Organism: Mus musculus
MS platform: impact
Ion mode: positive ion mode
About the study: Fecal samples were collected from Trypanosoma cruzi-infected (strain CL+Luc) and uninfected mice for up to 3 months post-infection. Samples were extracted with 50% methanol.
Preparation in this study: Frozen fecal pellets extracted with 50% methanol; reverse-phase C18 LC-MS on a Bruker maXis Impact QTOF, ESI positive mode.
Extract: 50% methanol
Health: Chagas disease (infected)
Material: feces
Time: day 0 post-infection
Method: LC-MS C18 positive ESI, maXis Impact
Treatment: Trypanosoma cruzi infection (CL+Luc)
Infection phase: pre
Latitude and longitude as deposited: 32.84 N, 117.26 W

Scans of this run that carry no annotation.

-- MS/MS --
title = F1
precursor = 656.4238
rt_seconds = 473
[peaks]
x=103.078 y=2
x=117.095 y=7
x=131.075 y=8
x=175.134 y=3
x=193.120 y=2
x=255.161 y=3
x=336.061 y=2
x=359.218 y=2
x=419.220 y=3
x=620.421 y=7
x=620.913 y=4
x=621.421 y=4
x=656.425 y=100

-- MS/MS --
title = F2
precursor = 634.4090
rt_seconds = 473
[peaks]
x=103.081 y=3
x=117.096 y=4
x=131.075 y=12
x=337.237 y=21
x=338.240 y=4
x=353.228 y=3
x=598.397 y=19
x=598.894 y=12
x=599.411 y=7
x=631.386 y=4
x=631.462 y=3
x=634.410 y=100

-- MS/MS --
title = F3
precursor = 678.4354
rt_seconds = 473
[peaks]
x=117.096 y=4
x=131.075 y=7
x=175.135 y=7
x=176.138 y=1
x=186.132 y=2
x=233.176 y=3
x=255.160 y=2
x=331.211 y=1
x=371.243 y=1
x=637.389 y=1
x=642.417 y=4
x=642.933 y=3
x=649.948 y=2
x=675.428 y=2
x=676.413 y=10
x=678.436 y=100

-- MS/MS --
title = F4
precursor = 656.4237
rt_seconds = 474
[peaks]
x=81.037 y=1
x=103.044 y=1
x=117.095 y=6
x=118.098 y=1
x=131.074 y=4
x=157.123 y=1
x=175.137 y=3
x=189.119 y=1
x=233.175 y=1
x=255.159 y=1
x=355.196 y=1
x=359.224 y=2
x=487.331 y=2
x=593.348 y=2
x=620.412 y=4
x=620.914 y=3
x=621.913 y=1
x=656.424 y=100

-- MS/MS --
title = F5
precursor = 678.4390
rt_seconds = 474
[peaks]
x=81.038 y=2
x=87.049 y=2
x=117.097 y=4
x=131.074 y=2
x=157.127 y=2
x=175.137 y=3
x=233.181 y=2
x=331.211 y=1
x=389.253 y=3
x=405.212 y=2
x=463.251 y=1
x=487.325 y=2
x=642.429 y=2
x=642.930 y=2
x=643.430 y=2
x=649.927 y=2
x=676.416 y=6
x=678.435 y=100

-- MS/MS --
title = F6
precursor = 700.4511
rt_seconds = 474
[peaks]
x=117.097 y=7
x=131.074 y=2
x=137.112 y=1
x=157.106 y=2
x=157.126 y=2
x=175.138 y=5
x=186.128 y=3
x=233.178 y=2
x=333.153 y=2
x=389.253 y=2
x=391.195 y=1
x=447.297 y=2
x=449.241 y=1
x=487.329 y=1
x=507.279 y=2
x=664.425 y=2
x=671.453 y=3
x=700.451 y=100

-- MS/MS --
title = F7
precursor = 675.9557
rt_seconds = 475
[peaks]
x=81.035 y=23
x=117.095 y=100
x=157.128 y=26
x=175.136 y=78
x=191.094 y=23
x=233.179 y=42
x=313.201 y=29
x=331.215 y=20
x=347.168 y=20
x=405.208 y=21
x=447.290 y=34
x=463.252 y=29
x=579.343 y=33
x=642.422 y=22
x=642.927 y=22
x=649.431 y=37
x=672.452 y=49
x=672.951 y=37

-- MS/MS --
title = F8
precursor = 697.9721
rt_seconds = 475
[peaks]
x=103.046 y=20
x=117.096 y=55
x=131.077 y=14
x=157.125 y=15
x=175.136 y=40
x=233.176 y=21
x=313.200 y=16
x=331.211 y=14
x=449.236 y=16
x=565.328 y=15
x=623.357 y=18
x=671.945 y=15
x=681.430 y=14
x=693.968 y=21
x=694.466 y=100
x=694.968 y=47
x=695.459 y=24
x=696.438 y=12

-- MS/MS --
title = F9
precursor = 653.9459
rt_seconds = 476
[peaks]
x=99.085 y=38
x=117.094 y=68
x=131.073 y=27
x=157.107 y=25
x=157.127 y=31
x=175.137 y=100
x=233.180 y=39
x=313.202 y=25
x=361.191 y=25
x=419.226 y=29
x=477.266 y=40
x=593.353 y=25
x=620.917 y=37
x=627.421 y=54
x=627.930 y=24
x=650.433 y=40
x=650.933 y=26
x=651.396 y=56

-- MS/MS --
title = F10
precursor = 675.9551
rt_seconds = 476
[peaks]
x=103.043 y=30
x=117.096 y=83
x=131.073 y=25
x=157.107 y=31
x=175.137 y=61
x=186.127 y=34
x=233.179 y=40
x=313.201 y=31
x=347.167 y=25
x=389.257 y=30
x=405.221 y=31
x=463.258 y=31
x=579.337 y=29
x=637.373 y=46
x=649.432 y=31
x=671.940 y=30
x=672.449 y=100
x=672.941 y=59

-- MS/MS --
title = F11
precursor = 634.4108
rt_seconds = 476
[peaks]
x=81.035 y=2
x=87.049 y=2
x=108.091 y=2
x=117.095 y=5
x=131.072 y=3
x=157.126 y=2
x=175.134 y=5
x=233.177 y=2
x=331.213 y=2
x=337.234 y=5
x=375.199 y=3
x=598.404 y=2
x=605.403 y=2
x=605.911 y=2
x=631.375 y=2
x=631.453 y=2
x=632.402 y=2
x=634.409 y=100

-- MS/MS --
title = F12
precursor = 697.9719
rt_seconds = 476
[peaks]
x=99.084 y=6
x=108.090 y=6
x=117.094 y=32
x=131.075 y=7
x=157.106 y=7
x=157.126 y=6
x=175.136 y=11
x=333.162 y=8
x=389.257 y=6
x=623.354 y=6
x=671.441 y=6
x=671.953 y=7
x=681.403 y=8
x=693.950 y=14
x=694.462 y=100
x=694.968 y=50
x=695.453 y=13

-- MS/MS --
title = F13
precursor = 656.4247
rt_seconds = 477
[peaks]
x=99.085 y=1
x=103.043 y=2
x=117.096 y=4
x=147.070 y=1
x=175.136 y=3
x=233.176 y=1
x=303.149 y=2
x=313.195 y=1
x=331.215 y=2
x=361.184 y=2
x=389.258 y=1
x=419.229 y=2
x=447.296 y=2
x=477.269 y=1
x=535.306 y=2
x=627.415 y=2
x=651.396 y=2
x=656.423 y=100

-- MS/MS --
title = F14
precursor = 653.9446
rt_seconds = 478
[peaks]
x=99.084 y=33
x=117.095 y=94
x=157.108 y=45
x=175.137 y=100
x=233.178 y=34
x=313.199 y=32
x=331.209 y=30
x=361.186 y=38
x=389.255 y=33
x=419.228 y=34
x=477.268 y=33
x=535.307 y=30
x=593.353 y=51
x=627.430 y=52
x=627.929 y=29
x=650.435 y=81
x=650.933 y=35
x=651.391 y=42

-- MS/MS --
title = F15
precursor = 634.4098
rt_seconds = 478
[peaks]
x=99.086 y=2
x=103.044 y=2
x=117.096 y=4
x=175.137 y=2
x=186.129 y=2
x=233.177 y=1
x=337.240 y=2
x=375.200 y=2
x=433.240 y=2
x=491.283 y=2
x=549.323 y=2
x=598.404 y=2
x=598.894 y=1
x=605.401 y=1
x=605.904 y=2
x=607.362 y=2
x=631.397 y=2
x=634.411 y=100

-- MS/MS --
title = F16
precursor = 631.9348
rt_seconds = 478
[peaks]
x=99.086 y=37
x=108.092 y=38
x=117.094 y=100
x=131.073 y=48
x=157.126 y=55
x=175.137 y=94
x=186.129 y=41
x=233.179 y=39
x=313.204 y=34
x=331.211 y=43
x=337.238 y=33
x=375.200 y=34
x=433.240 y=41
x=549.329 y=66
x=598.900 y=38
x=605.408 y=65
x=605.901 y=43
x=628.414 y=57

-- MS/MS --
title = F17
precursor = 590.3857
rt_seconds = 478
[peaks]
x=59.055 y=2
x=131.076 y=6
x=175.136 y=2
x=230.120 y=2
x=411.358 y=3
x=447.294 y=3
x=462.295 y=2
x=554.373 y=42
x=554.875 y=23
x=555.378 y=10
x=555.872 y=2
x=587.366 y=2
x=587.427 y=2
x=590.383 y=100

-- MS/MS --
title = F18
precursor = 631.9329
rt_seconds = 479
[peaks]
x=87.049 y=30
x=117.095 y=63
x=157.107 y=26
x=161.084 y=29
x=175.136 y=100
x=233.174 y=52
x=313.205 y=34
x=353.232 y=28
x=375.203 y=58
x=389.254 y=36
x=433.239 y=40
x=549.328 y=31
x=598.391 y=33
x=605.411 y=47
x=605.914 y=44
x=607.371 y=30
x=628.421 y=96
x=629.429 y=27

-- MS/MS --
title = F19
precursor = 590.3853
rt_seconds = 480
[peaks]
x=117.097 y=6
x=131.075 y=4
x=175.137 y=3
x=230.120 y=3
x=327.179 y=3
x=331.208 y=3
x=389.251 y=5
x=411.364 y=4
x=447.288 y=4
x=505.332 y=3
x=532.694 y=3
x=554.374 y=38
x=554.876 y=31
x=555.379 y=13
x=587.380 y=3
x=590.383 y=100

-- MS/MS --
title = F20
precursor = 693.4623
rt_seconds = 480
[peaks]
x=117.096 y=10
x=131.074 y=12
x=133.092 y=4
x=157.110 y=4
x=175.137 y=7
x=233.179 y=5
x=331.213 y=3
x=389.255 y=3
x=447.294 y=4
x=493.314 y=3
x=656.424 y=7
x=656.917 y=7
x=657.421 y=4
x=689.930 y=3
x=690.430 y=15
x=691.460 y=17
x=693.460 y=100

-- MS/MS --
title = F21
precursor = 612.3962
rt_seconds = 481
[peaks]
x=115.080 y=2
x=117.094 y=2
x=157.105 y=1
x=175.140 y=3
x=186.127 y=1
x=313.203 y=3
x=389.222 y=1
x=447.295 y=2
x=505.299 y=2
x=583.400 y=6
x=583.898 y=2
x=584.905 y=1
x=612.396 y=100

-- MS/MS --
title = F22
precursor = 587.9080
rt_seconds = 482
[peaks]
x=117.093 y=13
x=131.074 y=18
x=554.372 y=100
x=554.876 y=29
x=555.383 y=16
x=584.387 y=10
x=584.893 y=15
x=585.320 y=9

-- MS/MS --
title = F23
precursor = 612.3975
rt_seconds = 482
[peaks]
x=101.101 y=1
x=117.095 y=6
x=131.076 y=1
x=175.136 y=2
x=233.177 y=2
x=255.151 y=1
x=279.235 y=2
x=313.203 y=2
x=389.222 y=2
x=389.253 y=2
x=447.257 y=2
x=447.291 y=2
x=505.318 y=1
x=563.351 y=2
x=583.407 y=3
x=583.897 y=3
x=584.395 y=2
x=612.397 y=100

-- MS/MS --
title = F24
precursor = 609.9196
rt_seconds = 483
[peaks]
x=117.061 y=63
x=117.096 y=100
x=157.126 y=33
x=175.136 y=48
x=325.210 y=32
x=326.218 y=75
x=371.242 y=47
x=389.253 y=40
x=447.258 y=38
x=447.296 y=34
x=472.281 y=34
x=505.301 y=59
x=563.345 y=34
x=583.396 y=84
x=583.894 y=52
x=606.409 y=60
x=606.715 y=35
x=607.395 y=63

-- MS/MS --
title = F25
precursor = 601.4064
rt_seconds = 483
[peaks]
x=117.061 y=3
x=117.095 y=4
x=319.196 y=15
x=320.194 y=3
x=325.214 y=22
x=337.207 y=100
x=338.210 y=20
x=355.221 y=8
x=389.214 y=3
x=447.261 y=4
x=505.301 y=3
x=563.345 y=5

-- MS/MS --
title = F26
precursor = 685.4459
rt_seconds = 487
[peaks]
x=87.050 y=1
x=99.086 y=2
x=103.043 y=2
x=117.095 y=6
x=157.108 y=2
x=157.126 y=2
x=175.137 y=5
x=186.128 y=2
x=233.179 y=2
x=361.188 y=2
x=389.257 y=2
x=447.288 y=2
x=477.276 y=1
x=535.309 y=1
x=593.356 y=2
x=651.393 y=2
x=656.442 y=2
x=685.445 y=100

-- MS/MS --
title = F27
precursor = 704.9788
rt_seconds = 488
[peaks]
x=99.087 y=26
x=103.045 y=23
x=115.080 y=34
x=117.096 y=96
x=175.137 y=61
x=186.127 y=55
x=233.175 y=45
x=347.167 y=23
x=389.254 y=30
x=463.251 y=31
x=521.292 y=36
x=579.335 y=24
x=637.385 y=35
x=678.451 y=23
x=678.957 y=26
x=695.424 y=44
x=701.471 y=100
x=701.980 y=38

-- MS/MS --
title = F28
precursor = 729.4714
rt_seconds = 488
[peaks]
x=99.086 y=2
x=108.090 y=2
x=115.080 y=3
x=117.096 y=11
x=133.090 y=2
x=157.108 y=3
x=157.125 y=3
x=175.137 y=5
x=186.127 y=2
x=233.178 y=4
x=331.211 y=3
x=333.151 y=2
x=389.260 y=3
x=447.291 y=3
x=565.314 y=2
x=623.361 y=2
x=727.518 y=3
x=729.472 y=100

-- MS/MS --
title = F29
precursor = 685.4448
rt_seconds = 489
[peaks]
x=103.043 y=2
x=108.091 y=1
x=117.095 y=6
x=131.074 y=2
x=157.127 y=2
x=175.138 y=5
x=186.127 y=2
x=205.110 y=2
x=233.179 y=1
x=313.201 y=2
x=389.253 y=2
x=419.227 y=2
x=477.268 y=2
x=505.336 y=1
x=535.308 y=2
x=651.397 y=2
x=656.447 y=3
x=685.446 y=100

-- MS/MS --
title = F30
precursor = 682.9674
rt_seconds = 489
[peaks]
x=103.043 y=32
x=108.090 y=27
x=117.095 y=74
x=157.108 y=37
x=175.137 y=100
x=205.113 y=28
x=233.178 y=60
x=389.253 y=38
x=447.297 y=42
x=477.272 y=48
x=505.335 y=30
x=535.316 y=41
x=593.354 y=41
x=651.391 y=36
x=656.443 y=54
x=679.460 y=47
x=679.960 y=42
x=680.457 y=38

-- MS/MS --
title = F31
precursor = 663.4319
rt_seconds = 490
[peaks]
x=99.086 y=1
x=115.079 y=2
x=117.095 y=5
x=157.127 y=2
x=175.137 y=2
x=233.179 y=2
x=313.202 y=2
x=375.200 y=2
x=389.249 y=2
x=433.243 y=2
x=447.289 y=2
x=491.295 y=2
x=549.331 y=3
x=607.364 y=2
x=608.378 y=2
x=634.431 y=2
x=634.925 y=2
x=663.431 y=100

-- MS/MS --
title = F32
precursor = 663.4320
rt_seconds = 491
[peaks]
x=81.037 y=2
x=103.044 y=2
x=117.096 y=4
x=131.075 y=1
x=157.108 y=2
x=161.084 y=1
x=175.137 y=5
x=186.130 y=1
x=233.175 y=2
x=313.201 y=1
x=317.159 y=1
x=331.207 y=1
x=389.253 y=3
x=433.243 y=3
x=447.297 y=2
x=549.324 y=2
x=607.364 y=2
x=663.432 y=100

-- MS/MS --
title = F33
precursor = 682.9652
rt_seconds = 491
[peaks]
x=99.086 y=17
x=103.044 y=31
x=117.096 y=78
x=118.099 y=19
x=157.108 y=15
x=175.137 y=64
x=176.141 y=19
x=233.176 y=23
x=313.201 y=27
x=389.252 y=26
x=477.263 y=27
x=535.312 y=28
x=651.394 y=18
x=656.440 y=27
x=679.458 y=100
x=679.759 y=16
x=679.954 y=53
x=680.464 y=19

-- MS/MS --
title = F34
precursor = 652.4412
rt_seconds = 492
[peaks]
x=103.041 y=34
x=115.080 y=25
x=117.096 y=100
x=157.126 y=50
x=161.086 y=33
x=175.135 y=56
x=375.200 y=42
x=389.251 y=31
x=433.238 y=46
x=491.282 y=72
x=549.330 y=42
x=607.370 y=27
x=648.906 y=51
x=649.409 y=84
x=649.930 y=33
x=650.091 y=38
x=650.414 y=40
x=650.745 y=37

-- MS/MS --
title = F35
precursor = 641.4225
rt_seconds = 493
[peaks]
x=115.079 y=3
x=117.061 y=4
x=117.095 y=6
x=131.075 y=2
x=157.125 y=2
x=175.137 y=3
x=313.166 y=2
x=331.172 y=4
x=331.208 y=2
x=389.214 y=3
x=447.287 y=2
x=563.338 y=2
x=581.384 y=3
x=606.409 y=2
x=612.415 y=3
x=612.918 y=3
x=639.436 y=2
x=641.419 y=100

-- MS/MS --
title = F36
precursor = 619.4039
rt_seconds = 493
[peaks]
x=117.097 y=8
x=131.073 y=10
x=337.238 y=19
x=338.242 y=5
x=389.249 y=5
x=583.392 y=46
x=583.893 y=27
x=584.398 y=10
x=616.379 y=5
x=619.402 y=100

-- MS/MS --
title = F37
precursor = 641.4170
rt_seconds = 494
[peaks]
x=99.085 y=2
x=117.060 y=2
x=117.097 y=5
x=157.104 y=1
x=157.124 y=2
x=233.178 y=1
x=331.170 y=2
x=389.217 y=3
x=389.252 y=2
x=447.254 y=3
x=447.293 y=2
x=505.327 y=1
x=563.334 y=2
x=612.418 y=4
x=612.923 y=3
x=613.412 y=2
x=621.388 y=2
x=641.419 y=100

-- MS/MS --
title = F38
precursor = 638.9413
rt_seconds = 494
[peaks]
x=117.095 y=100
x=118.100 y=26
x=157.126 y=45
x=175.137 y=70
x=313.203 y=26
x=331.211 y=25
x=389.215 y=59
x=389.251 y=38
x=447.255 y=45
x=447.298 y=24
x=505.295 y=27
x=563.352 y=27
x=612.414 y=68
x=612.924 y=53
x=621.389 y=23
x=635.432 y=57
x=635.727 y=27
x=637.391 y=27

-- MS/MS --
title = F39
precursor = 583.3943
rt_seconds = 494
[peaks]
x=117.095 y=5
x=145.089 y=4
x=175.136 y=7
x=313.200 y=5
x=331.217 y=6
x=332.221 y=2
x=339.293 y=4
x=389.254 y=6
x=426.758 y=2
x=445.286 y=3
x=447.295 y=4
x=487.325 y=2
x=505.329 y=6
x=580.017 y=2
x=583.393 y=100

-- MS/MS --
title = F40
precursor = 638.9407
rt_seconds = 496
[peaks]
x=117.059 y=62
x=117.095 y=97
x=137.112 y=29
x=175.138 y=80
x=389.218 y=37
x=389.251 y=42
x=393.085 y=33
x=447.265 y=76
x=505.297 y=39
x=581.244 y=55
x=612.417 y=79
x=612.920 y=61
x=621.377 y=47
x=635.432 y=100
x=635.737 y=36
x=635.926 y=37
x=636.070 y=33
x=637.304 y=27

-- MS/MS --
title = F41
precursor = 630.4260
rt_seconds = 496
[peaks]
x=87.050 y=35
x=89.067 y=47
x=99.084 y=38
x=108.091 y=43
x=117.060 y=55
x=117.096 y=100
x=133.091 y=41
x=175.102 y=40
x=175.135 y=59
x=389.212 y=57
x=389.255 y=51
x=447.258 y=66
x=447.293 y=40
x=505.301 y=87
x=563.344 y=68
x=626.904 y=63
x=627.410 y=37
x=627.917 y=56

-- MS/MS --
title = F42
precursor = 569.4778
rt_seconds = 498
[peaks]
x=83.093 y=15
x=95.090 y=14
x=97.107 y=14
x=111.121 y=15
x=133.106 y=13
x=135.122 y=30
x=147.122 y=11
x=149.137 y=14
x=161.138 y=16
x=165.132 y=15
x=217.199 y=25
x=235.210 y=30
x=245.229 y=10
x=253.218 y=52
x=263.238 y=26
x=281.249 y=23
x=567.368 y=100
x=567.703 y=87

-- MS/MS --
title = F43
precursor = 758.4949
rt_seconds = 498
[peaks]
x=99.085 y=3
x=103.044 y=3
x=117.096 y=11
x=157.126 y=4
x=175.137 y=6
x=186.127 y=3
x=215.147 y=3
x=233.177 y=4
x=235.122 y=3
x=313.197 y=2
x=333.156 y=2
x=389.254 y=4
x=447.294 y=3
x=621.414 y=2
x=623.366 y=4
x=681.398 y=3
x=739.448 y=4
x=758.491 y=100

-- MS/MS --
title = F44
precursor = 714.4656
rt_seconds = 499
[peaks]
x=103.044 y=2
x=115.079 y=1
x=117.095 y=7
x=157.107 y=2
x=157.128 y=2
x=175.136 y=3
x=186.127 y=3
x=233.179 y=4
x=361.186 y=2
x=389.255 y=3
x=419.229 y=2
x=447.294 y=4
x=477.268 y=2
x=505.336 y=2
x=535.310 y=2
x=651.390 y=2
x=709.440 y=2
x=714.465 y=100

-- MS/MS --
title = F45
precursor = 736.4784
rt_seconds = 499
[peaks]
x=81.035 y=2
x=99.085 y=2
x=117.095 y=6
x=157.108 y=3
x=157.126 y=3
x=175.136 y=5
x=186.130 y=2
x=233.179 y=4
x=313.199 y=2
x=331.214 y=2
x=389.252 y=3
x=405.209 y=2
x=447.295 y=3
x=463.251 y=3
x=521.295 y=3
x=637.381 y=2
x=695.418 y=2
x=736.479 y=100

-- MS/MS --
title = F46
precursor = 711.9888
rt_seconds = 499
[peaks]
x=99.086 y=45
x=103.044 y=38
x=115.080 y=38
x=117.095 y=100
x=147.071 y=36
x=157.108 y=41
x=157.127 y=52
x=175.137 y=63
x=233.176 y=43
x=361.190 y=37
x=389.249 y=41
x=447.290 y=35
x=477.268 y=52
x=535.309 y=44
x=651.395 y=47
x=685.463 y=36
x=708.482 y=51
x=709.433 y=54

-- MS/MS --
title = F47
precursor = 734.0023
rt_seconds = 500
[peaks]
x=87.047 y=25
x=99.084 y=27
x=115.080 y=20
x=117.095 y=95
x=157.126 y=26
x=175.136 y=78
x=186.128 y=22
x=233.178 y=44
x=347.170 y=23
x=389.255 y=34
x=405.215 y=25
x=447.290 y=30
x=463.250 y=23
x=695.426 y=23
x=707.476 y=22
x=729.989 y=33
x=730.491 y=100
x=730.989 y=80

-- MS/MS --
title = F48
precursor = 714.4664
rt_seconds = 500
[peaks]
x=99.086 y=2
x=115.081 y=2
x=117.096 y=5
x=157.108 y=3
x=175.137 y=4
x=186.129 y=2
x=233.177 y=2
x=313.204 y=2
x=361.188 y=2
x=389.256 y=2
x=419.226 y=2
x=447.298 y=3
x=477.268 y=2
x=535.312 y=3
x=593.348 y=2
x=651.391 y=2
x=709.435 y=3
x=714.466 y=100

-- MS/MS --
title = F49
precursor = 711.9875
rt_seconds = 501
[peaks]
x=99.086 y=31
x=103.044 y=40
x=108.090 y=45
x=117.095 y=100
x=157.127 y=33
x=175.136 y=79
x=233.178 y=48
x=331.216 y=31
x=361.188 y=38
x=389.251 y=33
x=419.223 y=42
x=477.267 y=32
x=535.307 y=55
x=593.351 y=32
x=651.393 y=33
x=708.477 y=89
x=708.978 y=43
x=709.436 y=46

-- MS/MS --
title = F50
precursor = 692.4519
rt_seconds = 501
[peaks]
x=103.043 y=2
x=117.096 y=6
x=157.106 y=2
x=157.125 y=2
x=175.137 y=4
x=186.129 y=2
x=233.178 y=3
x=313.199 y=2
x=331.211 y=2
x=389.254 y=3
x=433.244 y=3
x=447.293 y=3
x=491.284 y=3
x=549.316 y=3
x=607.371 y=2
x=663.453 y=2
x=665.406 y=2
x=692.453 y=100

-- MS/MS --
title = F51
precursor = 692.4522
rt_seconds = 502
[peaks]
x=99.085 y=2
x=103.044 y=3
x=117.096 y=6
x=175.136 y=6
x=186.126 y=3
x=313.200 y=2
x=331.209 y=2
x=389.254 y=4
x=433.243 y=4
x=447.289 y=3
x=491.284 y=3
x=505.331 y=2
x=549.326 y=2
x=607.365 y=3
x=663.452 y=2
x=665.403 y=2
x=689.442 y=2
x=692.452 y=100

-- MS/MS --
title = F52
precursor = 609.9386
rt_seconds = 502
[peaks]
x=115.080 y=40
x=117.096 y=86
x=157.107 y=33
x=175.137 y=95
x=233.178 y=52
x=313.199 y=39
x=331.215 y=36
x=371.246 y=27
x=389.251 y=92
x=447.295 y=100
x=448.297 y=29
x=505.336 y=80
x=506.348 y=41
x=561.360 y=26
x=563.379 y=36
x=583.338 y=25
x=606.393 y=36
x=606.712 y=22

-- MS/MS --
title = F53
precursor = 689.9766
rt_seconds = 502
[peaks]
x=99.086 y=28
x=115.080 y=37
x=117.095 y=100
x=137.111 y=24
x=157.111 y=27
x=175.135 y=48
x=186.129 y=38
x=233.178 y=29
x=331.209 y=24
x=375.201 y=40
x=389.253 y=39
x=433.243 y=27
x=491.281 y=49
x=549.328 y=31
x=607.367 y=25
x=663.443 y=27
x=665.406 y=24
x=686.464 y=51

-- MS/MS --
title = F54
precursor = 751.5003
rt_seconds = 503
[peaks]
x=81.037 y=3
x=99.084 y=3
x=117.096 y=10
x=131.074 y=5
x=151.090 y=4
x=157.109 y=4
x=175.138 y=10
x=186.129 y=4
x=215.149 y=4
x=233.179 y=4
x=313.202 y=3
x=389.258 y=5
x=447.295 y=3
x=493.301 y=3
x=609.383 y=5
x=667.421 y=4
x=725.477 y=3
x=751.501 y=100

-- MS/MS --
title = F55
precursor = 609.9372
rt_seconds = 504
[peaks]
x=99.086 y=26
x=117.096 y=100
x=144.082 y=18
x=157.108 y=16
x=175.136 y=56
x=186.128 y=28
x=233.177 y=29
x=313.199 y=38
x=331.213 y=64
x=371.243 y=26
x=389.252 y=90
x=447.294 y=64
x=487.328 y=15
x=505.336 y=59
x=563.381 y=52
x=564.368 y=16
x=583.333 y=27
x=607.053 y=15

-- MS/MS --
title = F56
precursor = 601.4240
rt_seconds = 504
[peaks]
x=99.084 y=18
x=117.096 y=89
x=157.125 y=22
x=175.137 y=47
x=313.200 y=52
x=331.211 y=47
x=389.253 y=63
x=429.286 y=17
x=447.294 y=100
x=448.294 y=22
x=455.275 y=22
x=505.334 y=64
x=539.303 y=21
x=561.362 y=18
x=563.381 y=55
x=597.344 y=23
x=599.372 y=19
x=599.685 y=20

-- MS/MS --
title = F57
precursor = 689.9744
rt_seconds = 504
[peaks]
x=87.049 y=14
x=103.044 y=19
x=115.079 y=11
x=117.097 y=42
x=133.089 y=17
x=157.108 y=24
x=157.125 y=16
x=175.136 y=36
x=186.126 y=14
x=233.181 y=12
x=375.205 y=12
x=491.280 y=15
x=630.086 y=11
x=663.454 y=11
x=685.967 y=17
x=686.465 y=100
x=686.966 y=62
x=687.462 y=12

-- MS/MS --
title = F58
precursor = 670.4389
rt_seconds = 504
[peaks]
x=87.048 y=2
x=99.085 y=2
x=117.058 y=2
x=117.096 y=7
x=157.109 y=2
x=175.136 y=4
x=233.177 y=3
x=313.201 y=2
x=331.213 y=2
x=389.213 y=3
x=389.249 y=3
x=447.264 y=3
x=447.296 y=3
x=505.304 y=2
x=563.356 y=2
x=621.390 y=3
x=641.436 y=2
x=670.440 y=100

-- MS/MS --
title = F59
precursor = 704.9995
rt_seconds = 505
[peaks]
x=99.085 y=30
x=108.090 y=24
x=115.081 y=26
x=117.097 y=100
x=131.075 y=38
x=133.089 y=36
x=157.105 y=28
x=157.126 y=32
x=175.137 y=79
x=233.177 y=34
x=313.203 y=26
x=419.226 y=22
x=447.300 y=24
x=463.286 y=24
x=521.332 y=25
x=637.421 y=42
x=695.452 y=33
x=703.443 y=72

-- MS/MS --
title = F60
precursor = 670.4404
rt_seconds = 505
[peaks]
x=117.060 y=3
x=117.096 y=4
x=157.109 y=2
x=157.123 y=2
x=175.137 y=3
x=186.129 y=2
x=313.201 y=2
x=331.212 y=1
x=389.221 y=3
x=389.248 y=3
x=447.261 y=3
x=505.299 y=3
x=563.345 y=2
x=621.382 y=3
x=622.397 y=1
x=641.441 y=2
x=641.939 y=3
x=670.440 y=100

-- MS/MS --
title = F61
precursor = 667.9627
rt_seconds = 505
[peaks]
x=117.095 y=44
x=157.127 y=22
x=175.138 y=28
x=186.129 y=15
x=233.177 y=23
x=389.219 y=27
x=389.250 y=25
x=447.254 y=17
x=447.292 y=22
x=505.303 y=17
x=563.341 y=16
x=641.441 y=31
x=641.936 y=20
x=664.461 y=15
x=664.764 y=58
x=665.098 y=100
x=665.441 y=55
x=665.770 y=44

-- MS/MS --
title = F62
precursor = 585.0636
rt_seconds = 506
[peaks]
x=87.047 y=35
x=117.096 y=100
x=133.091 y=44
x=175.137 y=80
x=255.159 y=52
x=331.207 y=29
x=389.252 y=48
x=404.252 y=28
x=429.282 y=31
x=437.235 y=33
x=447.294 y=78
x=505.333 y=53
x=520.324 y=39
x=553.325 y=46
x=563.384 y=34
x=578.363 y=31
x=582.370 y=40
x=583.402 y=38

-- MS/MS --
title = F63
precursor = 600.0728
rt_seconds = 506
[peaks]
x=89.065 y=34
x=117.095 y=91
x=133.090 y=31
x=157.127 y=41
x=175.135 y=36
x=177.116 y=27
x=233.176 y=35
x=313.199 y=37
x=331.209 y=50
x=332.213 y=32
x=389.253 y=63
x=447.292 y=100
x=448.300 y=44
x=505.340 y=87
x=539.300 y=32
x=563.382 y=43
x=571.356 y=31
x=597.350 y=52

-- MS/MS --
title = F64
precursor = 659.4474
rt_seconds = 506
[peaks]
x=117.058 y=27
x=117.095 y=100
x=133.091 y=43
x=157.127 y=28
x=175.137 y=62
x=233.175 y=34
x=313.199 y=25
x=389.216 y=40
x=389.251 y=26
x=393.210 y=26
x=447.260 y=52
x=505.306 y=53
x=519.259 y=25
x=563.344 y=32
x=601.068 y=26
x=621.384 y=52
x=656.436 y=65
x=659.442 y=40

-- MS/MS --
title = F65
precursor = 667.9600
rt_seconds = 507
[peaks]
x=117.095 y=43
x=157.127 y=14
x=175.136 y=37
x=233.176 y=14
x=389.221 y=19
x=389.246 y=17
x=447.260 y=22
x=505.296 y=18
x=505.331 y=13
x=621.391 y=20
x=641.433 y=19
x=641.936 y=19
x=664.453 y=44
x=664.766 y=100
x=664.958 y=18
x=665.100 y=93
x=665.435 y=84
x=665.768 y=27

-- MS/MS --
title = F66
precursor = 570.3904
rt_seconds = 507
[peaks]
x=89.065 y=22
x=117.095 y=64
x=175.136 y=35
x=313.203 y=53
x=331.211 y=22
x=371.243 y=24
x=389.253 y=100
x=390.259 y=23
x=393.217 y=21
x=411.249 y=29
x=429.283 y=20
x=440.770 y=20
x=447.299 y=60
x=451.254 y=28
x=469.289 y=23
x=505.336 y=57
x=509.291 y=20
x=567.353 y=74

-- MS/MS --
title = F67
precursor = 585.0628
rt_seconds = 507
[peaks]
x=89.066 y=34
x=99.086 y=51
x=117.096 y=100
x=133.089 y=47
x=175.137 y=59
x=313.195 y=34
x=331.207 y=41
x=389.253 y=99
x=433.766 y=34
x=437.237 y=36
x=447.286 y=80
x=505.327 y=54
x=520.317 y=35
x=553.322 y=33
x=581.715 y=43
x=582.029 y=52
x=582.378 y=81
x=583.382 y=37

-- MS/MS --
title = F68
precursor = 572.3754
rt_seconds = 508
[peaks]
x=89.066 y=5
x=115.082 y=5
x=117.095 y=7
x=133.092 y=5
x=175.137 y=7
x=177.114 y=3
x=313.197 y=6
x=331.208 y=8
x=371.242 y=4
x=389.251 y=9
x=440.270 y=4
x=440.774 y=4
x=447.296 y=13
x=451.253 y=5
x=469.288 y=5
x=505.337 y=6
x=567.338 y=8
x=572.374 y=100

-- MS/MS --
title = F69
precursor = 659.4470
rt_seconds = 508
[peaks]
x=87.049 y=32
x=99.086 y=30
x=117.059 y=43
x=117.096 y=100
x=133.090 y=62
x=157.127 y=62
x=175.136 y=67
x=233.181 y=36
x=389.246 y=32
x=447.259 y=54
x=447.293 y=67
x=491.328 y=38
x=505.300 y=36
x=505.332 y=44
x=563.342 y=43
x=607.406 y=40
x=621.388 y=42
x=656.428 y=38

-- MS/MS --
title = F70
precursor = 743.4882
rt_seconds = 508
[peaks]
x=99.085 y=2
x=115.081 y=2
x=117.095 y=8
x=157.127 y=2
x=175.136 y=5
x=186.127 y=3
x=233.178 y=2
x=313.201 y=2
x=389.253 y=3
x=419.226 y=2
x=447.296 y=4
x=477.273 y=2
x=505.334 y=2
x=535.310 y=2
x=593.352 y=2
x=651.392 y=3
x=709.436 y=3
x=743.487 y=100

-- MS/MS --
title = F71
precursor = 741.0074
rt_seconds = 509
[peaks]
x=99.085 y=29
x=103.043 y=34
x=115.079 y=28
x=117.096 y=100
x=157.126 y=36
x=175.137 y=68
x=186.129 y=45
x=233.179 y=67
x=313.206 y=32
x=361.186 y=32
x=389.252 y=47
x=419.229 y=38
x=447.299 y=56
x=505.337 y=33
x=563.372 y=26
x=651.393 y=28
x=709.437 y=40
x=737.497 y=52

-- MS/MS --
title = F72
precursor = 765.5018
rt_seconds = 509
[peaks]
x=99.084 y=2
x=103.044 y=2
x=117.096 y=9
x=157.108 y=3
x=157.126 y=3
x=175.137 y=5
x=186.129 y=4
x=215.148 y=2
x=389.255 y=4
x=405.211 y=3
x=447.296 y=3
x=505.336 y=2
x=521.294 y=3
x=579.337 y=3
x=637.373 y=3
x=695.424 y=2
x=753.463 y=4
x=765.500 y=100

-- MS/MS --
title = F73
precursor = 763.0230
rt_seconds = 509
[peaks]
x=115.081 y=21
x=117.096 y=81
x=157.125 y=37
x=175.137 y=88
x=186.129 y=23
x=233.178 y=44
x=389.255 y=30
x=405.210 y=24
x=463.247 y=25
x=505.339 y=20
x=521.296 y=24
x=563.375 y=21
x=695.422 y=25
x=753.468 y=22
x=759.009 y=33
x=759.512 y=100
x=760.021 y=43
x=760.516 y=19

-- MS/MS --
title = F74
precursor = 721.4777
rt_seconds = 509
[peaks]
x=103.045 y=3
x=115.079 y=2
x=117.095 y=7
x=157.107 y=5
x=175.137 y=7
x=186.127 y=3
x=233.179 y=3
x=375.201 y=2
x=389.255 y=2
x=433.242 y=3
x=447.295 y=2
x=491.285 y=2
x=505.341 y=2
x=549.324 y=3
x=607.364 y=2
x=665.413 y=3
x=718.459 y=2
x=721.474 y=100
